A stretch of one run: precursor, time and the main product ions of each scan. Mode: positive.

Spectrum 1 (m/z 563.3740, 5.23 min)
(212.1142, 2)
(215.0222, 2)
(233.0882, 4)
(251.1168, 3)
(261.1098, 4)
(326.2003, 2)
(337.1044, 15)
(338.1167, 5)
(349.1655, 2)
(351.2029, 4)
(388.7021, 2)
(421.8947, 2)
(561.1804, 2)
(563.3740, 100)

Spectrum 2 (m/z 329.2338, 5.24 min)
(91.0523, 13)
(105.0334, 100)
(107.0884, 7)
(111.1196, 7)
(123.0805, 8)
(149.0585, 92)
(151.1138, 8)
(157.1258, 12)
(201.0858, 9)
(209.0555, 11)
(215.0248, 8)
(225.0650, 10)
(235.9998, 8)
(293.2077, 12)

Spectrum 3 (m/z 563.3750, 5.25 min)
(123.1156, 2)
(201.1279, 2)
(233.0822, 5)
(234.1238, 2)
(251.1629, 3)
(261.1084, 2)
(325.1960, 2)
(326.2182, 2)
(328.1580, 2)
(337.1070, 11)
(338.0523, 2)
(365.1249, 3)
(373.1331, 2)
(563.3755, 100)

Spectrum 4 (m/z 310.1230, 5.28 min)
(79.0548, 10)
(100.0232, 10)
(107.0556, 10)
(115.0550, 9)
(116.0175, 100)
(118.0337, 24)
(166.9564, 61)
(168.1048, 9)
(174.0611, 13)
(176.0193, 9)
(179.0029, 10)
(185.0766, 10)
(205.1209, 22)
(268.0853, 10)

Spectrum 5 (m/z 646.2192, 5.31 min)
(107.0714, 9)
(111.0419, 9)
(140.0150, 40)
(149.0577, 41)
(173.0378, 10)
(177.0302, 24)
(177.1136, 9)
(332.1035, 100)
(333.1119, 23)
(337.1034, 66)
(337.1629, 10)
(365.1389, 9)
(387.0708, 9)
(437.9323, 9)

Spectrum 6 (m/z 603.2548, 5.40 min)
(233.0761, 4)
(261.1091, 33)
(262.1110, 6)
(337.1105, 7)
(365.1336, 100)
(366.1384, 16)
(367.1321, 6)

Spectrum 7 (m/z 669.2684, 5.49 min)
(227.1424, 8)
(337.1049, 61)
(338.1078, 12)
(353.0975, 100)
(354.0984, 23)
(355.1030, 9)
(489.2186, 10)
(490.2010, 6)
(549.2274, 11)
(550.2195, 5)
(609.2490, 20)
(610.2468, 5)
(669.2717, 35)

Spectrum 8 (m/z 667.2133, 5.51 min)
(337.1037, 46)
(338.1082, 7)
(353.0978, 100)
(354.1012, 19)
(609.2532, 6)

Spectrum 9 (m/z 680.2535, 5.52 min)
(337.1040, 17)
(353.0976, 100)
(354.1003, 10)
(365.1334, 33)
(366.1357, 9)

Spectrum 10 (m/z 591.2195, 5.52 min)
(261.1084, 19)
(262.1089, 5)
(337.1018, 5)
(353.0972, 100)
(354.1022, 25)
(365.1357, 4)

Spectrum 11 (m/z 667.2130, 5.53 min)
(337.1036, 44)
(338.1062, 10)
(353.0979, 100)
(354.1004, 16)
(609.2490, 8)

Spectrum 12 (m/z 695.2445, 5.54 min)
(353.0992, 71)
(354.1037, 17)
(365.1335, 100)
(366.1371, 19)

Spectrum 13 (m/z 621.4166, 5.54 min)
(177.0907, 3)
(189.1207, 3)
(261.1088, 6)
(269.1367, 3)
(299.0417, 3)
(309.1976, 2)
(335.1785, 4)
(337.1061, 3)
(341.8787, 3)
(353.0938, 12)
(354.1037, 3)
(365.1491, 3)
(619.3180, 2)
(621.4144, 100)

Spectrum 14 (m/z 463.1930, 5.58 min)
(117.0697, 4)
(221.0786, 4)
(227.0136, 4)
(228.1308, 4)
(233.0788, 7)
(261.1041, 4)
(261.1239, 5)
(267.0487, 4)
(271.1084, 5)
(347.0661, 3)
(347.1100, 15)
(356.1254, 4)
(389.1389, 4)
(463.1935, 100)

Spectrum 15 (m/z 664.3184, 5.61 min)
(149.0591, 10)
(335.2183, 8)
(337.1034, 100)
(338.1075, 9)
(353.0979, 96)
(354.1011, 16)

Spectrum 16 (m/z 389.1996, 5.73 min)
(149.0199, 21)
(163.0094, 11)
(163.1093, 12)
(201.0430, 13)
(219.0524, 47)
(237.0617, 100)
(238.0702, 16)
(257.1057, 13)
(275.1304, 16)
(321.0780, 11)
(321.1160, 35)
(322.1260, 20)
(329.1482, 33)
(333.1030, 17)

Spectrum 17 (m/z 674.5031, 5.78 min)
(133.0876, 27)
(149.0596, 36)
(163.0727, 20)
(198.1405, 12)
(213.0733, 11)
(253.1557, 34)
(333.1976, 14)
(337.1114, 43)
(343.1493, 16)
(359.1530, 11)
(365.1296, 100)
(494.9819, 11)
(504.2950, 12)
(639.4653, 17)

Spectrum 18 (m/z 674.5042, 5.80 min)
(79.0470, 9)
(131.0701, 10)
(133.0907, 19)
(149.0602, 16)
(163.0744, 60)
(164.0797, 13)
(206.1057, 9)
(253.1540, 21)
(331.2230, 12)
(337.1057, 54)
(363.1769, 9)
(365.1363, 100)
(413.0701, 10)
(413.9831, 12)

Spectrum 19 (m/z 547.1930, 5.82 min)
(233.0756, 9)
(337.1035, 100)
(338.1056, 17)
(339.1057, 7)

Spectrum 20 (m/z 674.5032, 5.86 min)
(149.0607, 9)
(163.0784, 19)
(175.1296, 8)
(193.0753, 4)
(233.1717, 4)
(235.1487, 7)
(335.0876, 14)
(337.1040, 16)
(359.1417, 6)
(365.1347, 100)
(366.1406, 5)
(639.4695, 4)
(674.5102, 5)

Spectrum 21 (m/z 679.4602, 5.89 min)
(337.1041, 48)
(338.1049, 11)
(365.1342, 100)
(366.1374, 26)
(679.4580, 11)

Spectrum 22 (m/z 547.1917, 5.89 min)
(233.0765, 20)
(234.0807, 6)
(337.1040, 100)
(338.1067, 27)
(339.1106, 5)

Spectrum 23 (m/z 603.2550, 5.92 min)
(149.0640, 9)
(152.0824, 7)
(169.0959, 8)
(227.1225, 7)
(235.1002, 7)
(261.1088, 41)
(291.1631, 7)
(291.1837, 10)
(337.1024, 26)
(338.1045, 8)
(361.2083, 8)
(364.9138, 7)
(365.1335, 100)
(366.1327, 16)

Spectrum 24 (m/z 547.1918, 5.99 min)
(233.0795, 14)
(307.2272, 7)
(337.1037, 100)
(338.1055, 18)

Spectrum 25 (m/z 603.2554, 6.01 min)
(171.1144, 5)
(211.1429, 4)
(227.1274, 11)
(233.0826, 4)
(261.1074, 41)
(328.1902, 4)
(337.1007, 11)
(338.0428, 5)
(365.1359, 100)
(365.2011, 4)
(366.1381, 28)

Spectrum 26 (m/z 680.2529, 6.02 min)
(337.1036, 61)
(338.1060, 11)
(365.1354, 100)
(366.1375, 18)

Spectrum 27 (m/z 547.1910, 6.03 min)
(233.0793, 11)
(337.1036, 100)
(338.1059, 15)
(339.1094, 6)

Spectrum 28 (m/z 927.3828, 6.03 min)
(229.1431, 8)
(261.1093, 8)
(279.1581, 8)
(337.1010, 19)
(361.1958, 8)
(365.1360, 9)
(365.2041, 8)
(426.2485, 11)
(511.2607, 8)
(867.3608, 21)
(868.3560, 10)
(923.0092, 76)
(924.0043, 12)
(927.3867, 100)

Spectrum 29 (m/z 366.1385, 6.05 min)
(105.0339, 100)
(106.0347, 9)
(149.0593, 84)
(150.0625, 4)
(152.9958, 14)
(162.9823, 5)
(180.9879, 8)
(181.0496, 5)
(215.0239, 5)
(217.0466, 8)
(287.1107, 5)

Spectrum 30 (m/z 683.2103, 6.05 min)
(217.0477, 24)
(337.1032, 100)
(338.1090, 18)
(365.0989, 5)
(365.1362, 23)
(366.1380, 19)
(369.0920, 14)

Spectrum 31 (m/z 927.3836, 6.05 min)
(117.0805, 4)
(262.1273, 3)
(337.0982, 6)
(365.1400, 6)
(369.0875, 5)
(425.2282, 4)
(693.1453, 3)
(807.3453, 5)
(808.3528, 3)
(867.3660, 9)
(868.3495, 5)
(923.0148, 15)
(924.0082, 3)
(927.3849, 100)

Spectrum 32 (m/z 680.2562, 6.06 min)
(217.0472, 17)
(337.1035, 87)
(338.1075, 14)
(365.0997, 36)
(365.1341, 100)
(366.1033, 7)
(366.1378, 26)
(367.1364, 4)
(369.0925, 8)

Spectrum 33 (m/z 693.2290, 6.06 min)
(217.0475, 5)
(337.1016, 100)
(338.1154, 10)
(365.1328, 20)
(366.1340, 5)
(379.1151, 24)
(380.1169, 6)
(381.1272, 5)

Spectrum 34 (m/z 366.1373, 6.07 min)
(105.0338, 83)
(106.0377, 14)
(149.0598, 100)
(152.9921, 16)
(163.0149, 4)
(181.0464, 8)
(182.0543, 4)
(199.0034, 4)
(209.0625, 4)
(215.0258, 5)
(245.2275, 5)

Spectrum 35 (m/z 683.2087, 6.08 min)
(217.0446, 29)
(335.2180, 5)
(337.1021, 100)
(338.1078, 42)
(339.1136, 6)
(365.1331, 56)
(366.1375, 52)
(367.1404, 12)
(369.0935, 18)
(437.2013, 6)

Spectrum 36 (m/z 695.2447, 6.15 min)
(337.1027, 38)
(381.1297, 100)
(382.1317, 34)
(383.1455, 4)

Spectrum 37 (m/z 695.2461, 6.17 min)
(337.1028, 28)
(381.1298, 100)
(382.1323, 23)

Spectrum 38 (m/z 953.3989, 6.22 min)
(129.0671, 9)
(177.1136, 8)
(210.0796, 7)
(223.1421, 9)
(261.1123, 7)
(263.1268, 11)
(311.1227, 8)
(381.1357, 10)
(452.2473, 8)
(471.2755, 7)
(533.3176, 7)
(647.5361, 8)
(951.3839, 12)
(953.4005, 100)

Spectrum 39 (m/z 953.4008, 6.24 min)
(164.0971, 8)
(178.1310, 7)
(233.0785, 9)
(335.2240, 10)
(382.1360, 8)
(392.2302, 9)
(453.1850, 8)
(464.8950, 8)
(593.2798, 14)
(644.8597, 8)
(655.2886, 8)
(833.3568, 8)
(863.9390, 8)
(953.4001, 100)

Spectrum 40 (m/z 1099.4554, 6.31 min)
(253.1589, 8)
(288.1308, 7)
(337.0932, 17)
(338.1082, 15)
(365.1390, 12)
(372.2196, 8)
(535.3432, 7)
(597.3392, 7)
(598.2859, 8)
(655.3015, 7)
(817.1171, 7)
(960.4296, 7)
(1039.4363, 7)
(1099.4586, 100)

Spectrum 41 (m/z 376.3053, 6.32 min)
(105.0335, 67)
(106.0379, 6)
(118.0481, 7)
(121.0307, 31)
(122.0338, 6)
(137.0257, 9)
(141.0985, 6)
(149.0582, 100)
(150.0613, 9)
(163.0736, 11)
(179.0678, 17)
(189.0421, 10)
(190.9484, 11)
(197.0104, 7)

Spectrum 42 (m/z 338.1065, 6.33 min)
(105.0318, 100)
(108.0389, 25)
(136.9184, 25)
(149.0582, 94)
(149.0975, 28)
(152.0767, 24)
(169.0434, 26)
(172.9409, 24)
(190.9564, 27)
(211.0188, 26)
(215.0248, 40)
(219.0147, 88)
(324.1472, 27)
(338.1023, 89)

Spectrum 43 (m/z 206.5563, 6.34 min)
(77.0382, 10)
(105.0322, 100)
(105.8680, 6)
(106.0366, 7)
(117.0002, 6)
(136.9899, 6)
(160.9911, 56)
(178.9996, 50)
(180.0078, 5)
(181.0318, 9)
(183.0292, 6)
(197.0118, 66)
(199.0465, 18)
(202.0159, 28)

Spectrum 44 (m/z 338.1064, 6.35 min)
(105.0333, 63)
(106.0325, 17)
(107.0947, 22)
(133.1008, 11)
(149.0581, 39)
(150.1034, 17)
(151.0632, 38)
(160.9926, 18)
(175.0465, 13)
(182.9924, 13)
(195.0471, 13)
(212.9625, 13)
(219.0092, 22)
(338.1097, 100)

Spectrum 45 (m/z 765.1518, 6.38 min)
(451.0356, 33)
(452.0380, 8)
(453.0412, 4)
(469.0458, 100)
(470.0461, 16)
(471.0449, 7)

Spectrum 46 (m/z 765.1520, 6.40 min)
(451.0343, 32)
(452.0398, 7)
(469.0460, 100)
(470.0488, 18)
(471.0475, 7)

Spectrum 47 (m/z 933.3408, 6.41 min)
(469.0469, 4)
(619.2240, 100)
(620.2270, 36)
(621.2230, 15)
(637.2338, 15)
(638.2402, 5)

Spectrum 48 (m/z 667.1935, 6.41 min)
(337.1036, 16)
(351.1182, 24)
(352.1235, 6)
(353.0768, 100)
(354.0790, 18)
(355.0775, 5)
(373.2245, 21)
(391.2333, 8)
(665.4395, 6)

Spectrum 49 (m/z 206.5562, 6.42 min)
(105.0338, 100)
(105.0716, 8)
(106.0372, 14)
(117.0689, 8)
(147.9845, 15)
(160.9934, 41)
(179.0002, 36)
(182.9857, 6)
(184.0026, 10)
(197.0113, 53)
(198.0136, 8)
(199.0447, 6)
(201.0341, 5)
(202.0157, 20)

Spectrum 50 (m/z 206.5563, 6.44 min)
(105.0337, 100)
(105.0610, 7)
(106.0366, 11)
(124.0975, 6)
(147.9830, 9)
(149.0629, 5)
(160.9934, 35)
(161.9955, 9)
(179.0004, 44)
(184.0061, 16)
(197.0112, 53)
(199.0466, 7)
(202.0149, 20)
(203.9934, 6)

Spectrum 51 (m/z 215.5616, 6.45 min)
(93.0039, 6)
(101.0221, 6)
(105.0335, 100)
(147.9892, 5)
(160.9896, 49)
(161.9952, 5)
(165.9926, 12)
(178.9997, 41)
(180.0012, 5)
(184.0046, 13)
(197.0112, 84)
(199.0477, 6)
(202.0145, 10)
(213.1134, 6)

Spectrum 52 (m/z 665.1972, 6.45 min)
(337.1032, 100)
(338.1075, 22)
(351.0818, 4)
(353.0762, 21)
(354.0832, 4)

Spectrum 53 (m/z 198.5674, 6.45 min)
(77.0464, 15)
(95.0201, 19)
(101.0238, 22)
(103.0479, 15)
(105.0342, 100)
(106.0307, 28)
(119.0339, 25)
(145.0980, 12)
(151.0374, 13)
(160.9944, 24)
(173.0172, 14)
(181.0326, 64)
(183.0770, 14)
(197.0111, 18)

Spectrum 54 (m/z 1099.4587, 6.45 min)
(187.1130, 6)
(313.3030, 7)
(337.1031, 21)
(338.1103, 7)
(473.0154, 19)
(474.0207, 12)
(491.0273, 70)
(492.0292, 21)
(556.0215, 5)
(658.3293, 6)
(786.3467, 6)
(787.1465, 10)
(838.3997, 5)
(1099.4579, 100)

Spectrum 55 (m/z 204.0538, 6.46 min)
(81.0315, 8)
(105.0327, 56)
(160.9923, 32)
(176.9962, 8)
(179.0017, 57)
(184.0010, 9)
(197.0135, 100)
(202.0140, 28)

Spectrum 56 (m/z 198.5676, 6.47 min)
(97.0186, 13)
(101.0233, 22)
(105.0341, 100)
(106.0398, 10)
(119.0370, 16)
(137.0465, 18)
(154.0764, 21)
(163.0227, 51)
(165.0029, 12)
(179.0180, 9)
(181.0327, 61)
(183.0319, 9)
(190.9958, 10)
(197.0113, 16)

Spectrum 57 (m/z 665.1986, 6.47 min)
(149.0608, 6)
(337.1031, 100)
(338.1059, 24)
(351.0837, 5)
(353.0754, 37)
(354.0783, 7)
(373.2211, 7)

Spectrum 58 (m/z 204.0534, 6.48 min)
(77.0397, 27)
(95.0489, 7)
(105.0335, 100)
(105.0748, 8)
(106.0386, 17)
(121.0397, 8)
(134.9911, 6)
(160.9858, 21)
(178.9992, 52)
(184.0110, 7)
(197.0117, 71)
(200.9839, 6)
(202.0135, 46)
(202.1493, 10)

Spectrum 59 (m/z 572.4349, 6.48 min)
(105.0332, 5)
(133.0824, 4)
(149.0587, 13)
(261.1082, 66)
(337.1031, 100)
(338.1063, 13)

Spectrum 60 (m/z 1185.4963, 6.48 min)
(337.1043, 24)
(338.1032, 8)
(373.1649, 5)
(575.0939, 5)
(594.3533, 5)
(610.9794, 7)
(684.3569, 11)
(743.3492, 6)
(744.3730, 6)
(856.2278, 5)
(984.4559, 6)
(1045.5303, 6)
(1105.4906, 6)
(1185.4963, 100)

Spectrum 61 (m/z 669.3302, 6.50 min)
(337.1051, 13)
(338.1065, 5)
(353.0776, 34)
(354.0789, 12)
(355.0778, 5)
(355.2148, 23)
(356.2148, 7)
(357.1894, 4)
(371.2114, 5)
(373.2259, 100)
(374.2272, 19)
(391.2358, 45)
(392.2417, 11)
(669.3270, 20)

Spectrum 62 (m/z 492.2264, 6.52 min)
(105.0327, 11)
(149.0591, 20)
(334.0956, 100)
(335.0992, 8)
(475.1061, 15)
(489.3359, 9)
(490.3480, 4)

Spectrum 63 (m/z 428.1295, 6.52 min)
(105.0327, 36)
(149.0603, 29)
(160.9914, 6)
(181.0389, 6)
(197.0137, 9)
(215.0249, 6)
(245.0279, 23)
(249.0454, 7)
(263.0422, 21)
(271.0717, 100)
(272.0674, 6)
(285.0648, 16)
(289.0558, 9)
(309.2068, 7)

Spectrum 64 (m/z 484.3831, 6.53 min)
(105.0335, 51)
(149.0591, 100)
(173.9984, 5)
(225.0622, 8)
(267.0600, 7)
(285.0666, 6)
(326.1058, 23)
(330.0876, 6)
(339.2326, 6)
(355.1029, 9)
(356.1056, 6)
(459.1201, 26)
(460.1255, 22)
(461.1241, 13)

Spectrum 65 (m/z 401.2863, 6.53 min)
(105.0331, 8)
(123.0821, 4)
(129.0423, 3)
(141.0567, 3)
(149.0587, 21)
(161.9879, 3)
(179.0022, 5)
(197.0086, 11)
(198.0219, 3)
(201.0072, 3)
(215.0206, 11)
(373.2260, 4)
(399.3047, 6)
(401.2858, 100)

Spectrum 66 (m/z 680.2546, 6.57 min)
(233.0773, 33)
(337.1039, 54)
(338.1062, 10)
(353.0970, 27)
(365.1347, 100)
(366.1377, 22)

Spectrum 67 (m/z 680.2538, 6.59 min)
(233.0771, 5)
(337.1029, 46)
(338.1076, 8)
(353.0954, 6)
(365.1345, 100)
(366.1373, 20)

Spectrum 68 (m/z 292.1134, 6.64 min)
(99.0815, 16)
(105.0325, 28)
(149.0592, 26)
(161.0610, 17)
(174.9920, 27)
(178.0946, 19)
(179.0003, 35)
(193.0006, 26)
(197.0131, 26)
(213.0158, 19)
(215.0221, 100)
(225.0598, 25)
(249.0651, 25)
(267.0614, 18)

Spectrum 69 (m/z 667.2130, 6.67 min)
(337.1040, 69)
(338.1052, 15)
(351.1197, 100)
(352.1254, 18)

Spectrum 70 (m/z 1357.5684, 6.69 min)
(239.0475, 8)
(243.1201, 7)
(337.1053, 20)
(338.0974, 10)
(351.1237, 10)
(352.1524, 9)
(365.1460, 16)
(597.3471, 7)
(603.8457, 7)
(790.0250, 7)
(856.4103, 7)
(1020.8597, 7)
(1192.0400, 7)
(1357.5704, 100)

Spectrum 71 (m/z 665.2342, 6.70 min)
(337.1031, 62)
(338.1057, 11)
(351.1188, 100)
(352.1210, 15)

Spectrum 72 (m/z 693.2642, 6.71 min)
(351.1188, 65)
(352.1239, 14)
(365.1349, 100)
(366.1378, 18)

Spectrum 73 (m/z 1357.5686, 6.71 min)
(233.0751, 7)
(263.1514, 7)
(337.1009, 25)
(351.1270, 18)
(365.1328, 15)
(525.8051, 10)
(539.2351, 7)
(886.5827, 8)
(1176.5693, 8)
(1310.6875, 9)
(1353.6255, 9)
(1354.6302, 9)
(1355.6190, 9)
(1357.5680, 100)

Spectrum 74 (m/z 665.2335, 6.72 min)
(337.1028, 76)
(338.1065, 15)
(345.1808, 6)
(351.1185, 100)
(352.1220, 21)

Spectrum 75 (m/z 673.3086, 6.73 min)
(149.0606, 8)
(163.0728, 12)
(289.1141, 7)
(345.1780, 100)
(346.1833, 19)
(351.1183, 18)
(352.1194, 4)

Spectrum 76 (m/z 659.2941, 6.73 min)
(149.0582, 17)
(163.0744, 9)
(289.1145, 9)
(337.1027, 11)
(345.1779, 100)
(346.1804, 15)

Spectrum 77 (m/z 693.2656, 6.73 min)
(121.0640, 4)
(133.0853, 7)
(165.0861, 5)
(337.1043, 4)
(351.1183, 75)
(352.1237, 13)
(365.1346, 100)
(366.1390, 26)
(367.1422, 5)

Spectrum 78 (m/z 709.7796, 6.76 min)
(133.0852, 72)
(177.1120, 70)
(188.1019, 15)
(191.1035, 16)
(221.1364, 50)
(245.0793, 29)
(247.2048, 27)
(291.2271, 40)
(337.1033, 47)
(338.1073, 18)
(365.1336, 100)
(366.1389, 23)
(397.1247, 29)
(451.2239, 20)

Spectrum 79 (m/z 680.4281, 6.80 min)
(133.0857, 28)
(175.0957, 6)
(177.1121, 20)
(210.1152, 6)
(221.1356, 9)
(247.2048, 9)
(283.1727, 6)
(291.2323, 16)
(337.1036, 52)
(338.1048, 10)
(365.1344, 100)
(366.1391, 24)
(367.1361, 7)
(407.2009, 5)

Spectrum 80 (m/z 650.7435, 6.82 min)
(133.0853, 15)
(166.0893, 4)
(177.1130, 9)
(247.2044, 5)
(291.2302, 8)
(337.1033, 100)
(338.1069, 19)
(365.1346, 16)

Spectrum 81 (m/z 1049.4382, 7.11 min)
(707.2918, 100)
(708.2943, 42)
(709.2915, 12)
(725.3016, 19)
(726.3084, 6)

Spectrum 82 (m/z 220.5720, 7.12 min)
(105.0340, 89)
(106.0390, 8)
(160.9919, 14)
(163.0843, 4)
(165.9939, 6)
(178.9989, 18)
(184.0009, 7)
(197.0119, 40)
(202.0126, 6)
(215.0206, 100)
(216.0248, 10)
(217.0187, 6)

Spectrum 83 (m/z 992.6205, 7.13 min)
(134.0897, 5)
(291.2318, 5)
(365.1382, 5)
(663.3841, 7)
(664.3743, 5)
(679.3665, 5)
(691.3163, 21)
(692.3198, 18)
(693.3222, 5)
(709.3195, 14)
(711.3276, 6)
(822.5085, 5)
(989.6621, 5)
(992.6202, 100)

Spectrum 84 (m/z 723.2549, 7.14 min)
(381.1078, 100)
(382.1111, 18)
(383.1081, 11)

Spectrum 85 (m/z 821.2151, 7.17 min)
(163.0753, 8)
(365.1358, 22)
(366.1402, 4)
(375.0396, 7)
(477.0307, 6)
(479.0654, 43)
(480.0716, 8)
(481.0668, 5)
(497.0770, 100)
(498.0787, 19)
(499.0763, 9)

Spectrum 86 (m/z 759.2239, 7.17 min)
(163.0745, 10)
(184.0731, 11)
(381.0970, 10)
(399.1102, 27)
(400.1084, 8)
(417.0741, 26)
(419.0783, 7)
(435.0858, 100)
(436.0891, 18)
(437.0857, 33)
(481.0999, 8)
(756.4485, 9)
(756.9513, 21)
(757.4523, 7)

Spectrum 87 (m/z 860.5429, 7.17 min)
(133.0844, 6)
(163.0768, 2)
(168.0889, 2)
(175.1116, 3)
(177.1119, 3)
(293.2447, 4)
(365.1346, 7)
(409.1896, 3)
(414.2015, 2)
(474.2299, 2)
(501.2137, 2)
(517.3824, 2)
(857.5820, 3)
(860.5406, 100)

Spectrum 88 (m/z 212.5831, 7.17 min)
(105.0337, 59)
(106.0341, 7)
(133.0343, 9)
(163.0220, 13)
(164.0254, 5)
(181.0343, 16)
(182.0334, 11)
(183.0339, 8)
(197.0116, 9)
(199.0458, 100)
(200.0431, 20)
(201.0404, 12)
(203.0184, 6)
(203.0534, 7)

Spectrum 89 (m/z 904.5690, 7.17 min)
(115.0739, 5)
(193.0993, 5)
(365.1351, 11)
(439.2025, 5)
(453.2016, 5)
(561.2833, 4)
(563.3559, 4)
(632.2551, 5)
(632.7621, 5)
(662.7800, 5)
(884.6298, 4)
(900.6250, 4)
(901.5794, 4)
(904.5665, 100)

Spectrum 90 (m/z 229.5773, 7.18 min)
(105.0338, 58)
(160.9910, 14)
(163.0777, 5)
(179.0013, 34)
(184.0029, 6)
(197.0106, 47)
(202.0122, 5)
(215.0221, 100)

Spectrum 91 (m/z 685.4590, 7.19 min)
(133.0864, 86)
(177.1122, 56)
(221.1408, 18)
(305.2459, 32)
(341.2680, 54)
(343.2254, 29)
(362.1273, 56)
(365.1339, 100)
(367.1381, 16)
(427.1021, 24)
(679.4303, 17)
(683.3373, 22)
(683.4326, 92)
(685.4504, 37)

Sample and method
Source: Homo sapiens
Instrument: maXis
Study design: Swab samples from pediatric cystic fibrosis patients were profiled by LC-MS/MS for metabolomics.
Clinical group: pediatric cystic fibrosis
Method: maXis LC-MS/MS
Study: Pediatric CF samples
MassIVE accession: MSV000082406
